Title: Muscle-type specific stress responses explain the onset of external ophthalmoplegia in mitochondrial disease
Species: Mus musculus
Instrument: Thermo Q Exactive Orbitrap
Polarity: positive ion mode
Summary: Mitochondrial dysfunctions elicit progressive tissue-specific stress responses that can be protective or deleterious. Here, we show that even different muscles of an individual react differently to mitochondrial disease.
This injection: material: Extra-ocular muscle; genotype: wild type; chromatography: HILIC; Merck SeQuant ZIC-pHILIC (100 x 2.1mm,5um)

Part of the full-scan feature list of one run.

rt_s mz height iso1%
625 95.060 1.1e5 -
625 184.090 1.0e5 -
625 116.045 1.0e5 -
625 72.044 9.5e4 -
626 171.076 1.1e6 8
626 448.050 5.2e5 12
626 301.068 4.2e5 -
626 608.058 1.3e5 -
626 69.034 1.1e5 -
626 384.150 1.1e5 -
626 241.109 1.0e5 -
626 194.092 9.7e4 -
626 306.264 9.6e4 -
627 339.048 3.3e5 -
627 176.093 2.5e5 -
627 224.103 2.2e5 -
627 153.066 1.8e5 -
627 189.100 1.5e5 -
627 283.058 1.3e5 -
627 320.091 1.3e5 -
627 189.084 1.2e5 -
629 285.119 2.0e6 16
629 242.127 9.3e5 -
629 197.140 6.1e5 -
629 445.055 3.0e5 -
629 256.093 2.4e5 -
629 481.252 2.0e5 -
629 192.116 1.9e5 -
629 96.068 1.8e5 -
629 723.051 1.2e5 -
629 60.281 1.2e5 -
629 84.044 1.1e5 -
629 109.076 1.1e5 -
629 180.113 1.1e5 -
629 230.047 1.0e5 -
630 170.092 1.8e6 -
630 721.054 4.6e5 -
630 292.212 2.1e5 -
630 79.006 2.0e5 -
630 341.045 1.7e5 -
